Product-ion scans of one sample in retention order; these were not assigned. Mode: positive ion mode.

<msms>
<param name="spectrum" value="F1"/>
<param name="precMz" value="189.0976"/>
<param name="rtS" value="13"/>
<m_z>84.960 86.993 68.983 105.004 102.971 88.992 99.029 117.040 96.988 88.954 107.002 87.994 70.981 145.034 127.025 83.035 69.983 106.005 123.014 147.050 135.051 101.025 86.963 129.024</m_z>
<relInt>999 386 332 289 102 91 81 70 65 61 58 57 50 47 46 38 36 34 32 28 28 23 22 22</relInt>
</msms>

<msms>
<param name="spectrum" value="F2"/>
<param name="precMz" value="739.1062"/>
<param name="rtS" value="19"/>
<m_z>118.087 622.028 101.061 100.077 119.091 623.033</m_z>
<relInt>999 480 262 158 73 73</relInt>
</msms>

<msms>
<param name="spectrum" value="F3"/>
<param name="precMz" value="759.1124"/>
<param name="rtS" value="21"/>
<m_z>622.030 121.066 623.028 138.094 624.037 122.067 644.011 477.983 540.004 162.054 558.017</m_z>
<relInt>999 349 153 101 38 32 30 26 26 23 22</relInt>
</msms>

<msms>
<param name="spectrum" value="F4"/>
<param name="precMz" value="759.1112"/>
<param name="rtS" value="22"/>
<m_z>622.030 121.066 623.030 138.092 122.069 624.036 644.008</m_z>
<relInt>999 359 156 134 45 28 23</relInt>
</msms>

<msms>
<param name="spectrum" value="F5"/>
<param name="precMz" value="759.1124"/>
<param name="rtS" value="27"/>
<m_z>622.029 121.065 623.032 138.094 122.068 540.010 624.036</m_z>
<relInt>999 295 151 114 30 26 21</relInt>
</msms>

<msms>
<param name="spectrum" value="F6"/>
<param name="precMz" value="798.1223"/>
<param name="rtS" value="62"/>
<m_z>177.104 160.077 178.105 161.081 622.035 130.065</m_z>
<relInt>999 876 137 96 58 53</relInt>
</msms>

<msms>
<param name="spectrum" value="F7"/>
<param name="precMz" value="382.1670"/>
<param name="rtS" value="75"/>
<m_z>202.040 184.029 220.051 283.099 185.033 156.034 174.044 203.045 138.025 84.961 221.055 301.108 204.038</m_z>
<relInt>999 997 284 132 122 88 64 59 53 47 37 31 24</relInt>
</msms>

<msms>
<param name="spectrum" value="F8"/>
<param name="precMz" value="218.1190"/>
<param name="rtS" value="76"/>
<m_z>122.059 137.060 156.035 146.066 128.055 119.051 100.076 174.045 84.960 185.984 172.005 140.069 138.020 153.995 156.011 178.067 162.056 141.997 140.962 130.049 105.069 194.991 192.057 176.985</m_z>
<relInt>999 523 233 172 143 116 110 106 87 84 78 71 70 70 69 56 49 48 46 44 42 42 41 39</relInt>
</msms>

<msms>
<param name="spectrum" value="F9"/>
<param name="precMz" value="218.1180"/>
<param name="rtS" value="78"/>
<m_z>122.059 137.061 156.033 138.023 128.055 146.067 156.011 174.046 84.960 172.009 174.023 119.053 100.075 190.018 178.063 192.052 185.985 118.943</m_z>
<relInt>999 490 214 203 175 175 157 145 127 87 83 69 58 55 48 46 44 39</relInt>
</msms>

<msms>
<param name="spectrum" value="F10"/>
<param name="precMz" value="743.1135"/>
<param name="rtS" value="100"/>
<m_z>622.030 644.009 105.071 122.097 623.033 540.004 122.059 645.016 624.023</m_z>
<relInt>999 254 184 151 142 52 31 30 26</relInt>
</msms>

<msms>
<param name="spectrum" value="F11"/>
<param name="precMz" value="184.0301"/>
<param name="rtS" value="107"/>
<m_z>84.960 97.970 113.965 118.942 136.954</m_z>
<relInt>999 277 103 72 51</relInt>
</msms>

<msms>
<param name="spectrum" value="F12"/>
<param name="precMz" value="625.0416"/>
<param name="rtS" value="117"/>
<m_z>622.029 623.032 540.006 477.991 558.017 475.995 455.990 393.972</m_z>
<relInt>999 170 119 50 41 28 26 25</relInt>
</msms>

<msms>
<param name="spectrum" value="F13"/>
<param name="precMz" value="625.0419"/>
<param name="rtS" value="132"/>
<m_z>622.029 623.032 540.006 477.989 558.018 475.995 393.973 455.990</m_z>
<relInt>999 185 129 44 41 29 25 24</relInt>
</msms>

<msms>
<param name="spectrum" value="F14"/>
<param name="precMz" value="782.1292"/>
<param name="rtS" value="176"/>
<m_z>144.082 161.108 622.030 145.085 623.037</m_z>
<relInt>999 187 164 147 24</relInt>
</msms>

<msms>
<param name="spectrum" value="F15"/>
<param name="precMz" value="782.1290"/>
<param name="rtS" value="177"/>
<m_z>144.082 622.029 161.108 145.085 623.027</m_z>
<relInt>999 184 161 112 20</relInt>
</msms>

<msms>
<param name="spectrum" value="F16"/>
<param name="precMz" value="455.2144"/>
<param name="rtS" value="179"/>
<m_z>223.072 195.077 224.077 116.071 294.147 322.141 136.075 141.105 196.078 295.142 110.072 298.113 237.124 195.116 84.045 166.049 238.130</m_z>
<relInt>999 583 225 134 105 95 64 55 53 48 46 45 44 43 40 38 37</relInt>
</msms>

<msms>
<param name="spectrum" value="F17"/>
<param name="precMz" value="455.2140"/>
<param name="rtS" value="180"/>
<m_z>223.072 195.078 196.081 116.072 224.076 294.144 122.059 70.065 232.144 179.083 166.052 322.145 84.082 72.082 161.069 213.091 237.129 157.099 183.113 136.073 167.083 241.082 155.082 213.121 290.164</m_z>
<relInt>999 782 157 122 106 65 48 45 39 37 36 35 34 31 31 31 28 28 24 23 22 22 21 21 21</relInt>
</msms>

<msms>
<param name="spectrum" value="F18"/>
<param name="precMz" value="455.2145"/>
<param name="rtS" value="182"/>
<m_z>223.072 195.077 224.075 116.071 196.081 294.146 322.139 166.051 122.061 232.145 161.073 167.083 213.086</m_z>
<relInt>999 784 127 116 86 80 70 39 33 29 27 25 25</relInt>
</msms>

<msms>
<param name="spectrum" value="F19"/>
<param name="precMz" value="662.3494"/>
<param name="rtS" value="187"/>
<m_z>529.278 402.214 430.210 373.189 345.192 530.281 403.217 231.113 431.211 374.190 472.254 374.219 346.197 531.283 215.142 205.096 232.122 547.287 432.219 622.019 288.174 116.072 485.280 245.131 141.101 404.222 501.274 385.198</m_z>
<relInt>999 633 562 471 284 248 239 168 160 117 117 92 74 63 60 58 55 47 46 44 43 40 38 34 34 34 32 31</relInt>
</msms>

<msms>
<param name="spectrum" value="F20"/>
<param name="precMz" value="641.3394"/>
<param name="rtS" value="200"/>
<m_z>261.124 235.145 206.119 127.087 234.112 360.195 217.158 262.129 244.099 216.103 162.056 233.129 477.272 136.078 197.132 157.099 236.151 256.165 361.193 72.081 169.099 118.087 207.123 245.101 99.093 371.160 267.133 251.141</m_z>
<relInt>999 321 219 208 207 191 177 165 157 101 88 83 83 76 74 70 60 59 55 50 49 47 41 38 37 32 31 30</relInt>
</msms>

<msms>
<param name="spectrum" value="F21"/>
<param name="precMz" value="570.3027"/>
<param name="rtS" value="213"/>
<m_z>162.056 275.140 247.147 136.077 134.059 225.163 276.147 163.060 86.097 271.167 171.115 148.077 173.094 245.185 246.190 120.082 157.096 272.159 215.141 230.115</m_z>
<relInt>999 297 214 139 131 129 101 92 81 61 60 55 50 44 40 39 37 37 36 35</relInt>
</msms>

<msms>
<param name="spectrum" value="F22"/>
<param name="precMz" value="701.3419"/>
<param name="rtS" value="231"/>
<m_z>293.097 220.134 267.118 406.180 248.129 159.059 104.053 86.097 294.101 245.187 302.153 189.069 225.160 295.094 201.070 248.076 275.141 268.121 537.274 162.057 276.070 407.181 136.077 247.144 221.137 555.278 265.104 146.064</m_z>
<relInt>999 322 305 228 204 190 172 143 142 133 100 81 80 78 75 74 70 60 59 55 55 51 47 40 35 35 33 32</relInt>
</msms>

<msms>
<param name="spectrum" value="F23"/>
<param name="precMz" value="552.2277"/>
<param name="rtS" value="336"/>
<m_z>511.202 413.238 529.214 395.225 493.195 431.247 512.207 449.261 414.245 396.234 547.224 494.199 531.216 530.216 166.087 495.193 432.250 357.283 453.296 548.232 549.237 413.192 321.262 431.204 415.243 358.284</m_z>
<relInt>999 697 644 593 437 337 207 189 183 170 168 158 134 125 108 93 81 80 75 74 74 67 61 60 54 50</relInt>
</msms>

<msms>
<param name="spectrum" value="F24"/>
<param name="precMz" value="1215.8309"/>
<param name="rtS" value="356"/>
<m_z>821.523 823.537 822.528 824.543 819.509 820.512 825.541 435.248 826.545 827.534</m_z>
<relInt>999 910 473 445 311 254 156 48 46 33</relInt>
</msms>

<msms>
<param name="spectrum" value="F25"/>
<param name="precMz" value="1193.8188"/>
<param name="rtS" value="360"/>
<m_z>413.267 414.271 803.543 804.548 415.273 431.277</m_z>
<relInt>999 257 102 54 39 33</relInt>
</msms>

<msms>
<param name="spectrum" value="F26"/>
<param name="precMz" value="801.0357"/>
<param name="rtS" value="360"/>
<m_z>413.267 411.252 414.271 412.256 373.274 391.285 355.265 431.278 415.276 392.289 309.259 410.259 374.278 605.393</m_z>
<relInt>999 351 212 105 95 76 47 31 29 27 25 24 22 21</relInt>
</msms>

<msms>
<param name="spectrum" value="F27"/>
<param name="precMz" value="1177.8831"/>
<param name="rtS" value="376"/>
<m_z>357.280 358.283 375.291 785.592 786.596 339.270 376.294 359.287 767.582 787.599 393.301</m_z>
<relInt>999 258 184 147 80 60 47 34 29 22 21</relInt>
</msms>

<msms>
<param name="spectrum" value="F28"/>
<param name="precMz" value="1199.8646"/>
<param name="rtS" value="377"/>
<m_z>415.283 416.286 807.574 433.293 808.577 417.289 413.268 434.297 809.579</m_z>
<relInt>999 258 181 120 97 42 31 31 26</relInt>
</msms>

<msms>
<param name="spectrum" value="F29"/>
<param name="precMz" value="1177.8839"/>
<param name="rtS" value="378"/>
<m_z>357.280 358.284 375.291 785.592 786.596 339.270 376.294 359.287 767.582 373.275</m_z>
<relInt>999 262 169 117 63 63 45 34 24 22</relInt>
</msms>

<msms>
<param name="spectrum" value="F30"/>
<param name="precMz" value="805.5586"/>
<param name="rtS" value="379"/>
<m_z>413.267 414.271 415.280 357.279 410.259 410.760 416.286</m_z>
<relInt>999 286 115 37 22 21 21</relInt>
</msms>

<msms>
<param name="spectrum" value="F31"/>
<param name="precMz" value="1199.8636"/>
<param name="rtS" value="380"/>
<m_z>413.267 415.283 414.271 416.285 433.294 807.572 808.578 805.554</m_z>
<relInt>999 594 311 136 81 70 39 25</relInt>
</msms>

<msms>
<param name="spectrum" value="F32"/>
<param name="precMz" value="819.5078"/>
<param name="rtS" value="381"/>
<m_z>447.243 819.512 429.236 448.247 465.255 430.235 431.242 626.374</m_z>
<relInt>999 614 495 336 245 131 83 52</relInt>
</msms>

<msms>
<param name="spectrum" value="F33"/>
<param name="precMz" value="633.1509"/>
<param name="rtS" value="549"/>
<m_z>633.150 357.071 355.074 223.064 356.072 281.052 301.062 361.031 225.063 285.013 197.078 631.489 181.082 287.006 300.070 372.110 184.886 251.138 359.033 286.015</m_z>
<relInt>999 90 68 42 42 41 41 39 37 35 34 31 28 26 26 24 23 23 23 21</relInt>
</msms>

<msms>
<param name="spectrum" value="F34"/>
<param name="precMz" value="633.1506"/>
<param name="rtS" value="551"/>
<m_z>633.151 357.067 223.066 225.046 299.064 355.077 73.048 356.069 285.011 197.082 301.060 329.163 373.100 268.998 375.084 149.048 286.010 358.069 361.025 283.056 359.021 359.079</m_z>
<relInt>999 69 44 40 40 38 38 36 34 32 31 26 26 20 19 19 19 18 18 17 17 16</relInt>
</msms>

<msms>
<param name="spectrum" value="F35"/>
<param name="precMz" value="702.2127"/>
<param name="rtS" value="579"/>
<m_z>355.073 359.031 223.065 299.063 356.076 281.053 429.088 285.012 357.070 341.020 267.000 371.105 149.048 297.088 225.053 445.122 286.010 91.057 301.062 167.056 372.107 342.017 207.032 224.070 430.087 361.027 283.049 343.013</m_z>
<relInt>999 460 393 287 271 259 244 231 215 181 160 142 112 99 92 90 85 83 83 80 73 71 70 68 68 65 61 61</relInt>
</msms>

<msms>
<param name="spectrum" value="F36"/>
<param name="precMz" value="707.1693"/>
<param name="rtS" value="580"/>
<m_z>707.169 357.069 355.069 356.072 223.065 301.061 285.010 225.057 361.030 300.060 284.817 299.069 431.089 341.020 184.890 343.026 373.098</m_z>
<relInt>999 73 46 42 34 32 29 28 27 25 25 24 24 21 16 15 15</relInt>
</msms>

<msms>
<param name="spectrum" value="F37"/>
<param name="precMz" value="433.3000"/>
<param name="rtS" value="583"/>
<m_z>179.003 164.986 194.996 197.013 229.004 213.006 198.992 180.981 214.986 210.990 196.985 180.002 267.092 433.298 199.991 215.989 211.995 247.012 181.979 196.000 182.978 263.094 249.080 165.988 184.891 230.996 283.084 377.237</m_z>
<relInt>999 590 579 427 413 397 370 346 330 242 228 183 170 160 118 118 113 100 90 85 82 78 76 73 73 65 61 58</relInt>
</msms>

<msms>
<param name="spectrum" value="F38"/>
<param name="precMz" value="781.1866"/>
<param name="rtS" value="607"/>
<m_z>781.189 355.071 357.071 223.064 356.072 299.063 360.034 285.013 361.025 286.012 300.065 373.100 358.068 341.017 372.102 359.030 225.038 282.052 149.046 287.013 363.028 267.000 301.063 269.000 283.053 359.069 224.068 281.054</m_z>
<relInt>999 136 105 89 80 54 53 47 47 37 35 33 30 29 29 27 25 25 23 22 22 22 21 21 21 20 19 19</relInt>
</msms>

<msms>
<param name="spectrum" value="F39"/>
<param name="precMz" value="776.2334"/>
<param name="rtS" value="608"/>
<m_z>355.071 299.063 359.028 223.066 285.013 356.074 371.101 429.088 281.052 357.071 297.087 341.023 224.066 342.025 372.103 225.045 430.094 300.065 301.056 266.997 445.122 286.013 431.092 147.067 415.036 361.028 149.047 358.069</m_z>
<relInt>999 431 409 337 323 268 262 236 235 160 133 123 111 107 105 99 90 86 85 81 68 66 65 59 56 55 52 51</relInt>
</msms>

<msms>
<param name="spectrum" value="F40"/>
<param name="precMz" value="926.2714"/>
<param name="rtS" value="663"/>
<m_z>355.071 356.072 371.100 429.090 299.063 359.029 430.093 285.010 372.106 223.067 445.119 357.065 341.022 373.099 431.088 281.050 267.000 361.027 360.031 300.064 225.045 358.067 922.018 239.092 297.087 149.045 73.048 446.120</m_z>
<relInt>999 459 452 287 256 254 207 182 175 156 155 151 147 139 129 122 108 101 92 82 82 82 63 59 58 58 53 51</relInt>
</msms>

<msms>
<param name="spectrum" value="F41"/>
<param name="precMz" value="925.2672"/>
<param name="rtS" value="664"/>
<m_z>355.071 922.010 356.072 371.101 429.089 299.062 359.030 357.069 223.066 430.089 445.120 341.019 372.102 300.064 281.054 285.013 923.006 360.027 267.001 297.084 373.092 431.087 225.044 73.046 503.115 415.033 226.046 149.045</m_z>
<relInt>999 456 406 340 306 273 212 198 157 146 126 119 118 116 112 109 109 108 94 87 86 84 79 70 65 64 57 55</relInt>
</msms>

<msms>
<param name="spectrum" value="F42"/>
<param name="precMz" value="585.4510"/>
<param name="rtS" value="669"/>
<m_z>585.448 123.042 529.387 209.080 583.336 211.095 325.171 183.059 237.108 195.098 197.076 583.293 582.372 253.105 267.121 407.009 163.073</m_z>
<relInt>999 132 91 90 64 62 59 58 58 55 53 52 50 49 49 47 45</relInt>
</msms>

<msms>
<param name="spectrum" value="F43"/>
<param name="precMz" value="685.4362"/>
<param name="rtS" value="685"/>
<m_z>685.436</m_z>
<relInt>999</relInt>
</msms>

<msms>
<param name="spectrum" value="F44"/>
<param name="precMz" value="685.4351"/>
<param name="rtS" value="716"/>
<m_z>685.435 226.953 216.922 123.042 107.971 251.127 90.979 269.136 137.056 421.227 253.105 683.348 267.123 158.966 683.438 219.098 132.987 247.095 339.144</m_z>
<relInt>999 108 96 88 60 59 58 52 50 50 50 48 47 45 44 43 42 40 40</relInt>
</msms>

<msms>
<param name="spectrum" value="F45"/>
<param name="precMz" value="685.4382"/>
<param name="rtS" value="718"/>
<m_z>685.436 158.966 216.926 226.953 123.042 237.110 195.102 107.964 682.636 251.132 253.109 225.081 683.418 181.090 311.143</m_z>
<relInt>999 122 107 79 70 59 49 47 47 46 46 40 40 40 39</relInt>
</msms>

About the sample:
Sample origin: Acinonyx jubatus
Acquired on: maXis
Run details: material: feces; method: C18 positive ESI maXis; time: Pre-transition; treatment: diet change to new meat diet; health: healthy
Study: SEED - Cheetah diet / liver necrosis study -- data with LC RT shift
